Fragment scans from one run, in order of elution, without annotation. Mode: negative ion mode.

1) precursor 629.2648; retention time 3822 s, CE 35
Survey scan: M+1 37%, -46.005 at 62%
213.1145 2
256.2810 3
257.1508 17
275.0860 35
321.3163 6
353.3702 100
467.0883 3
585.0618 2
597.3743 7
610.1268 4
611.3654 12

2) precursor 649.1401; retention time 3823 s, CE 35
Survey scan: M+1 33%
242.0543 3
294.2355 10
319.1940 4
328.2612 2
345.7337 6
346.3652 3
399.3104 3
487.7273 5
491.5825 12
492.9778 3
501.3820 10
506.1074 4
530.3225 4
532.5297 3
554.2469 4
558.2728 6
560.4590 2
565.1949 2
569.7272 4
576.5262 8
598.4324 3
603.0540 4
604.2916 13
605.1495 10
606.3680 100
614.5391 2
622.4874 2
629.6430 3
632.0970 32

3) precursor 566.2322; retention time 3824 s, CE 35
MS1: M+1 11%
178.1041 2
212.0191 3
217.0565 2
229.8708 2
256.1200 14
269.0548 2
270.1388 8
272.1554 2
274.1036 35
276.0284 4
290.1741 3
308.1143 100
393.8855 5
398.1047 2
406.0930 3
412.4415 6
436.4758 4
442.1311 2
447.2773 3
469.5603 11
470.5253 13
471.3050 9
472.7203 3
496.3542 5
506.2940 3
514.3599 4
519.1410 9
520.7802 8
523.1314 4
528.3067 15
529.7346 2
530.4025 5
539.6749 7
547.7645 4
548.4205 8

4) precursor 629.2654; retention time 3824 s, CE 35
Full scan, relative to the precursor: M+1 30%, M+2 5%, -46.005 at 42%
213.1570 4
257.0035 14
274.0912 4
275.1178 41
353.2728 100
395.1060 2
467.3102 3
499.1707 3
597.3676 6
611.2366 18

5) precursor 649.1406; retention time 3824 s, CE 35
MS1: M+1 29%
511.6010 3
546.5305 5
559.2692 3
576.1113 2
579.2358 3
587.5878 2
592.3100 3
603.3419 6
605.2065 100
613.2453 2
621.2586 2
626.8442 3
631.1512 4
634.4567 5
641.0804 2

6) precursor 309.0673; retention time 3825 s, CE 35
128.8900 10
144.9852 12
160.9925 10
179.1017 8
181.0155 7
186.9433 2
213.0962 6
215.1200 2
257.0945 89
265.2318 2
275.1361 100
291.1231 64

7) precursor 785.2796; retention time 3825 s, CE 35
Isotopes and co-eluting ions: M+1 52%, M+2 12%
256.9132 10
275.1769 3
289.3417 4
359.0401 2
387.3340 3
415.2534 4
421.2057 3
429.2690 4
447.1855 10
454.2779 12
457.3126 13
490.5234 7
491.3053 17
508.2032 3
509.2328 55
510.2736 2
533.4413 24
543.4272 4
593.5222 2
603.3568 12
621.6160 19
637.3471 14
641.8842 2
655.3069 16
655.9240 3
665.2734 3
707.5242 9
715.4185 7
723.5923 9
733.3364 25
740.5446 8
741.4079 16
748.7779 6
749.4763 10
751.4673 16
767.3080 100

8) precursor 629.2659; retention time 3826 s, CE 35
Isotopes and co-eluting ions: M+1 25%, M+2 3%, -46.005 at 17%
256.1341 2
257.1815 11
274.2289 6
275.1184 36
321.3167 6
353.2802 100
597.3745 7
610.4522 4
611.3262 13

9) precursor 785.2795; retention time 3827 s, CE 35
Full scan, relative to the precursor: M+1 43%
257.1060 6
325.3247 5
327.1369 4
369.2064 3
376.1677 8
387.0204 7
421.2353 10
435.3052 3
447.0494 9
454.1795 7
457.2260 6
464.4176 3
473.2943 3
475.1310 5
490.2665 3
491.3616 27
509.1933 40
510.2194 5
533.4108 39
551.3074 15
567.2582 6
601.2446 3
603.3254 11
621.3159 10
655.3749 12
671.5403 3
689.5253 13
707.2778 7
709.5404 4
713.3947 3
723.4634 8
733.2735 16
741.2767 6
749.2946 14
751.3892 37
767.2514 100

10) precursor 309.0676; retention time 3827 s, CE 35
129.0217 13
145.0698 6
160.9549 11
179.0891 9
181.0537 7
213.1995 5
215.1008 3
257.1238 87
275.0939 100
291.1307 73

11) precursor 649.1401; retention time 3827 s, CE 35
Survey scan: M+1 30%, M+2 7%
208.9885 5
297.0815 4
311.9774 2
399.2535 3
456.3325 9
473.5569 4
501.3412 7
519.3965 3
523.9393 2
528.4665 2
529.7463 9
548.3892 6
559.9878 3
575.1797 3
578.2177 6
590.5051 2
604.8907 5
606.4120 100
607.4059 3
612.1756 5
613.7432 9
614.4534 5
618.4001 3
620.2379 3
631.2880 12
632.1509 5
640.2222 13

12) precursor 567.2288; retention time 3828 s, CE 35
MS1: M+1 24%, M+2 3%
181.1156 6
181.9500 4
213.1132 7
257.0906 24
258.1028 6
275.1948 10
276.1870 4
277.2615 2
291.2596 3
293.1386 8
309.1620 51
310.1571 40
311.1126 100
439.2385 2
489.5153 2
510.4230 2
523.2072 2
524.3920 6
525.4268 4
533.0613 5
537.2983 2
539.2558 2
550.4167 3
551.2279 8

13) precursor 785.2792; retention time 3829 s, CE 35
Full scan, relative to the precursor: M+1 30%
327.1853 3
369.2327 4
381.3425 3
413.1682 4
421.2449 13
435.2489 4
447.3374 6
454.3120 7
455.1662 4
457.1838 5
464.1807 5
475.4016 6
491.2421 29
508.7362 11
509.3992 23
533.3156 33
543.1707 6
551.2333 4
603.3658 4
621.3524 11
637.3261 3
639.5754 9
645.1954 5
654.8665 5
655.5443 11
663.3219 3
689.4189 9
705.4588 4
707.4366 5
715.3847 6
723.4189 4
733.2020 38
741.4808 17
749.3889 18
751.4138 34
767.2191 100

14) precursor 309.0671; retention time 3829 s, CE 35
128.9957 13
144.9938 9
160.9972 12
179.0145 11
181.0143 9
199.0993 2
213.1329 5
245.1723 2
257.0752 100
263.2459 2
275.1359 97
291.1344 74

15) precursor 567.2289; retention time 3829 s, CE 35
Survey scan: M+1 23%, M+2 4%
181.0672 3
213.1439 5
244.9128 2
257.0816 21
258.0881 10
275.1300 21
276.0980 8
277.2860 6
289.2844 3
290.2728 2
291.1405 3
292.0962 6
293.1480 8
297.1463 4
307.9171 3
309.1773 59
310.0585 55
311.0644 100
365.2977 2
391.2980 2
403.4636 3
429.3237 2
473.6879 2
491.2520 4
522.7760 5
525.9868 4
533.1307 5
534.5179 2
551.3398 25

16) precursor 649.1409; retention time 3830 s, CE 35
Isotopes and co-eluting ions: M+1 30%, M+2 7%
390.9641 5
392.3449 3
399.3873 14
423.2679 3
478.4686 10
501.4761 12
553.6340 8
554.6916 14
578.6132 4
583.4865 25
587.3915 4
588.7986 5
594.7542 5
604.0916 30
604.8290 5
605.4896 43
606.3508 100
612.4136 15
618.6031 5
631.5916 57
635.9606 6
641.2934 5

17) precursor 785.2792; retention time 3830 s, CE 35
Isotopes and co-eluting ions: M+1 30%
257.0951 18
327.0898 6
360.9792 7
369.2139 7
421.1443 9
456.2286 11
457.3414 8
464.9919 7
475.2151 13
477.1846 8
491.2118 25
492.2875 24
509.1760 42
510.2917 29
527.6412 9
533.3259 17
534.2545 24
551.4045 8
552.2806 8
621.3968 7
622.3544 17
637.2976 9
655.6022 24
656.4756 12
707.6391 7
716.3016 13
733.5753 6
734.2916 11
741.3318 11
747.5078 7
749.2319 13
750.3146 12
751.1920 21
752.3432 23
767.3807 41
768.3939 100

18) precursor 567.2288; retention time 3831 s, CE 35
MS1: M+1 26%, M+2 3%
180.9798 5
213.1227 4
256.3170 2
257.1646 14
275.0558 17
291.0674 10
308.2119 9
309.1879 100
471.3070 3
489.1671 2
549.3254 6

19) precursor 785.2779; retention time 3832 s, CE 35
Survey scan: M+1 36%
375.9139 6
380.2998 6
395.6632 7
422.2186 13
447.2918 10
454.3448 8
455.4321 13
456.3001 13
475.1963 8
482.2708 6
491.1183 29
509.1757 33
510.2558 20
511.1910 8
533.3373 23
534.3809 29
552.3524 8
604.2306 9
606.9019 7
621.4732 19
622.4182 11
638.1940 9
656.3004 6
664.3623 8
676.3654 12
690.7216 6
733.2853 12
734.3494 34
739.7816 7
740.6558 7
749.5592 8
750.4025 9
751.4144 10
752.5040 14
767.5223 66
768.3679 100

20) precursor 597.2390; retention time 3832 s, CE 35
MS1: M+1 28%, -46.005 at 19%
181.0539 8
209.0432 3
212.2425 5
213.1766 5
257.1857 34
258.0898 15
275.1541 100
276.2638 11
287.2113 3
321.2820 85
322.2690 34
339.1945 3
358.2227 12
389.3179 13
390.2648 19
399.0878 7
408.9700 5
418.5033 3
419.3491 7
421.2731 5
451.2073 3
462.2716 6
467.4070 7
468.4299 6
503.1085 7
535.3514 12
545.2442 4
546.3448 5
552.1995 18
554.5049 5
563.4757 5
565.1942 4
566.2560 10
570.1627 3
579.3322 55
580.1708 24

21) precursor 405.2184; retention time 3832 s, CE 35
147.0238 2
148.8578 3
189.1650 12
191.2086 100
203.1145 5
219.0746 6
233.2445 22
235.1160 5
241.2348 3
247.0371 4
251.2106 3
257.2641 7
271.1353 3
274.1810 2
275.2652 13
277.2345 9
289.2349 3
317.3835 8
325.3153 3
333.3684 3
341.3912 20
343.2566 28
343.8794 3
359.3208 76
361.4018 37
369.3212 6
387.3572 23

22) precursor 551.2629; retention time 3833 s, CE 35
209.0606 18
220.9028 5
233.1406 6
234.9564 5
250.1058 4
251.1707 13
257.1519 11
275.2155 9
277.2953 3
287.2156 72
291.1509 7
299.1079 5
339.3721 6
356.1089 6
357.4023 14
365.0781 5
381.1003 7
383.4611 43
399.1104 49
403.2657 100
405.3936 4
435.3942 5
454.3652 3
455.3885 19
459.2585 5
463.0342 6
473.5255 5
488.4474 5
489.4142 7
505.2859 14
507.2187 18
515.6649 8
522.1588 4
533.3197 94
534.2753 5
542.2100 8

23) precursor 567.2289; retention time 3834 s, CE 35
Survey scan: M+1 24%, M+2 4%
181.0175 3
213.1037 3
257.0312 16
275.1029 17
291.1547 8
308.3853 7
309.2047 100
521.3715 3
523.4383 3
549.4282 4

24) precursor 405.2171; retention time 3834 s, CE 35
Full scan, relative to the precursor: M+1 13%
147.1507 3
167.0913 5
179.0356 3
189.1438 12
191.1802 100
195.0281 6
203.1942 3
207.0606 7
209.2254 3
229.1174 3
230.8798 4
233.1699 20
235.2403 2
236.1846 3
247.1516 7
257.1992 9
259.2781 8
262.2848 5
274.1900 2
275.1795 18
277.1677 7
317.3146 8
319.3924 9
341.4219 13
343.3247 37
359.1698 43
361.3470 59
367.2285 2
387.3174 19

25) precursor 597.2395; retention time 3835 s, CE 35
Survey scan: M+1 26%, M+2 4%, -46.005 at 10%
179.0019 3
181.1266 11
213.0361 18
227.0504 4
239.1168 4
242.9826 4
256.0179 7
257.1107 85
268.0745 7
275.0590 100
276.1656 4
276.9841 4
319.2925 3
321.2925 82
322.2852 43
322.9648 5
326.8183 5
357.3571 4
386.3398 3
390.1683 6
403.2571 4
437.9999 4
449.2059 4
467.1678 18
487.4458 7
488.4120 4
503.2065 3
535.2833 8
545.2980 4
547.4137 3
554.1819 5
562.0236 5
565.3586 13
566.4426 6
579.1412 44
580.1645 14

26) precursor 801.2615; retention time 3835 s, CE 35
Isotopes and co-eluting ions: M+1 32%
257.0844 5
283.1832 4
285.1559 3
309.1488 9
369.1630 4
379.2639 19
413.3828 9
421.1970 13
429.0474 6
433.3906 5
457.2888 5
465.3640 12
475.1969 12
490.2548 11
491.2684 51
509.1859 100
541.0722 7
543.2294 26
560.8527 4
577.3908 4
583.3804 5
585.4647 4
601.4991 3
637.1006 9
647.3100 4
671.5068 16
679.0291 4
704.4643 3
705.4717 5
742.3319 4
749.4443 17
756.7429 11
757.6445 16
765.1639 7
767.3231 17
783.1546 88

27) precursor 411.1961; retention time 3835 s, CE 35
152.9564 7
187.0952 3
192.2165 3
233.0491 2
241.2119 2
242.1955 10
257.0717 4
267.1576 3
273.0298 4
305.0784 7
306.1614 7
313.0477 6
320.3355 3
321.0432 10
323.2640 20
324.8504 6
332.9069 12
338.9985 6
347.3517 6
351.1016 6
352.2067 5
355.3008 16
365.1816 100
366.7301 16
367.4254 35
369.3135 11
375.4490 5
382.3535 3
383.3060 5
392.8894 31
396.3196 11
407.2124 7

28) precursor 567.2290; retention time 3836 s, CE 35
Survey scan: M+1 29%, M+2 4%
181.0096 4
213.1378 2
257.0588 10
275.2023 14
291.0367 9
309.0822 100
436.9796 2
471.4210 4
489.3497 3
523.3904 3
549.3607 7

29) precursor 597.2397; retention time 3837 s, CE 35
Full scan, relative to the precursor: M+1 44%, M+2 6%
181.0359 4
199.0986 2
213.1419 6
227.1873 3
257.1021 29
275.1029 85
283.0333 4
307.1347 5
309.0575 5
321.2791 100
322.2703 3
345.1848 4
352.8854 4
389.2692 17
403.3880 5
419.3842 5
433.2651 2
451.4562 8
452.4971 4
467.3536 7
475.2981 3
487.4440 5
499.0727 3
503.3758 3
511.5389 5
541.1267 2
545.4446 2
547.1979 4
551.3061 3
552.5582 4
553.2161 5
565.2438 21
566.4005 4
576.6838 2
578.5612 3
579.2662 20

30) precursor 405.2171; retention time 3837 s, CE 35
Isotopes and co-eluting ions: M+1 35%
128.9410 2
147.0774 3
167.1721 5
189.0756 11
191.1874 100
195.1857 2
203.0477 3
207.0409 3
215.1214 4
219.0495 2
233.1295 26
234.9611 3
241.2350 3
247.1951 6
257.1874 9
259.2758 10
262.0814 5
277.1624 8
289.3337 5
299.3331 7
301.2322 3
317.1994 6
324.9530 2
341.2854 9
343.2751 21
349.3879 5
351.2508 2
359.2398 46
360.2029 5
361.3814 42
387.4164 8

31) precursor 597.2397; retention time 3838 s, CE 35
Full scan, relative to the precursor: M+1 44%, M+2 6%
213.0845 7
227.2661 3
243.2025 3
257.0839 32
258.2047 15
275.0572 100
276.0823 15
287.2192 3
291.1292 8
293.9878 4
308.0904 4
309.2217 6
321.2924 69
322.2784 28
339.2198 8
345.1255 5
363.1038 5
417.2346 3
420.3644 4
449.9862 5
452.5391 8
467.3519 14
487.5032 5
501.4330 4
534.3557 7
535.2421 3
547.3224 5
551.4968 5
553.2272 3
554.7497 3
560.3795 3
564.3416 3
565.3668 15
566.3079 12
579.3729 35
580.3409 40

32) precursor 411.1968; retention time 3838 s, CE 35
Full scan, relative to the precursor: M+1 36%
147.9917 12
148.9864 5
167.0089 3
186.9925 14
209.1465 15
229.0776 5
235.0893 6
239.1498 8
242.2967 98
245.2908 15
257.0479 10
262.8655 15
265.2356 3
270.3342 3
281.1033 4
301.0306 22
305.3006 8
309.3300 8
314.0525 9
315.6788 30
317.3068 16
323.1757 21
324.2703 21
326.8871 8
331.2503 9
333.3691 75
334.6860 17
349.3329 8
365.1018 100
367.3155 58
373.1582 11
383.3343 7
393.3101 95
395.0901 4
396.3340 19
402.0548 11

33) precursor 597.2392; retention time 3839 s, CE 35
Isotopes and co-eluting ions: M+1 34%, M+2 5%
184.0597 2
213.0939 5
227.1613 8
254.9747 2
257.1544 24
274.1496 6
275.0538 62
289.3110 4
291.1880 4
309.0598 6
321.1873 100
322.3615 4
345.1953 3
389.1841 5
421.2623 4
451.2434 4
467.3596 14
487.3730 6
519.1275 4
521.0209 2
552.8854 5
553.5270 2
563.3734 5
565.1755 17
575.1251 5
577.8046 3
578.7231 4
579.3753 10

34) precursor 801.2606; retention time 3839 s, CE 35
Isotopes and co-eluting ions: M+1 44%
257.1316 19
265.1409 6
275.2231 6
291.2127 9
309.0463 10
369.1308 5
379.1276 19
413.2277 4
421.3364 4
429.2637 5
431.2693 5
445.3066 5
451.4021 4
457.0810 10
465.3243 9
470.3588 7
475.2977 16
490.3201 5
491.2915 47
507.2896 11
509.2614 100
511.6204 4
525.2886 12
543.2206 37
603.4876 7
647.1712 6
671.2061 14
689.3378 5
713.5752 4
738.9603 5
749.2617 12
756.7705 6
757.4828 8
767.2539 13
781.9840 10
783.2639 64

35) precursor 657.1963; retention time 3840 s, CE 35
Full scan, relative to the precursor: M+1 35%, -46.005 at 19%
236.0791 5
276.9467 2
309.2344 10
352.0563 3
383.0886 2
389.3911 4
396.4404 4
465.5327 7
477.2463 5
485.3207 6
503.2311 100
507.1213 3
519.2961 6
521.0637 30
527.2427 5
533.4930 3
539.2476 10
555.9076 3
561.1009 2
566.7928 10
567.7817 3
581.3437 3
585.2478 9
593.1112 3
595.3191 9
596.8889 2
601.1610 4
611.3638 7
613.3700 9
620.4382 8
621.4291 14
627.4800 15
637.4545 3
639.1804 29

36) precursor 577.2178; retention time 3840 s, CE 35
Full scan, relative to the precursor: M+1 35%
273.1333 3
283.1820 13
307.3515 3
359.2723 5
397.3287 5
399.3804 10
403.1582 45
405.2845 9
409.2086 4
415.3840 5
417.4933 6
421.2755 7
423.2819 3
427.3072 6
431.0505 3
437.4460 3
439.2340 4
441.3656 22
445.3271 4
455.4824 12
459.3803 9
469.2858 4
471.5399 3
481.4447 9
486.0134 5
489.7293 5
499.2453 19
509.2182 3
515.2126 84
515.9911 7
531.2911 8
532.2068 8
533.2352 19
549.2152 8
559.1729 100
562.1724 3

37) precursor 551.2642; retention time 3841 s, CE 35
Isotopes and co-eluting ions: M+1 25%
208.9510 6
234.9840 12
251.1311 7
256.9893 3
259.1461 6
273.2526 2
277.2501 8
287.2381 39
289.2432 5
295.1399 3
303.1411 5
306.9807 3
337.2769 4
341.1123 4
357.3181 8
359.2371 5
365.1926 14
381.1526 8
383.1588 46
385.4605 2
398.6769 10
399.3029 46
403.3527 92
433.4814 8
455.3423 8
489.4529 7
491.3463 3
503.4203 4
505.1357 8
507.1759 3
509.5466 8
515.2625 14
522.5250 7
529.4077 9
533.3577 100

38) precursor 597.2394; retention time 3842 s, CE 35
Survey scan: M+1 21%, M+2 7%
181.1130 8
213.0359 3
256.0683 2
257.1332 21
267.1143 2
274.0395 6
275.1006 62
289.0060 4
291.0776 5
307.1632 3
309.1806 2
321.1721 100
435.0840 4
467.2744 13
469.2355 3
503.5200 2
519.3321 4
535.2241 4
547.2883 4
550.5618 4
553.2775 12
565.3626 20
578.3156 4
579.3220 23

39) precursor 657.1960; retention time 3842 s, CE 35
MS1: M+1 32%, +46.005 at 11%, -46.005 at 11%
192.0269 2
212.1453 4
256.8752 3
327.0621 4
397.2623 3
412.0435 3
441.2415 2
477.0204 3
480.8696 3
488.5916 10
489.8826 3
503.2314 100
515.2135 6
519.2369 3
521.1064 26
537.5452 2
560.7692 3
566.7641 2
576.8297 4
593.9889 9
596.5153 2
610.5195 6
613.3306 3
625.7270 16
639.2239 11
639.9650 2

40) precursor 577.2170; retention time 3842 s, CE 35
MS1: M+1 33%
267.3242 2
283.0510 2
327.4028 4
339.3059 9
341.2216 3
355.2866 2
359.3074 4
397.2524 9
399.1508 3
401.1616 4
403.3171 65
415.3607 5
422.7032 4
431.2852 4
439.5159 3
441.2841 8
455.2556 19
459.2634 15
463.2045 4
487.2560 8
499.4208 7
505.5582 3
515.4464 72
531.4450 10
532.1386 3
533.0362 5
541.4814 4
548.9355 5
559.1801 100
560.2378 8

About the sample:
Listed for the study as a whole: Petroselinum crispum, blank sample
Acquired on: LTQ-FT (Thermo Fisher Scientific)
Sample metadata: organism: Petroselinum crispum; treatment: cultivation shelf grown, 15N labeled; cultivar: Paramount; tissue: root
Data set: LC-MS analysis of parsley
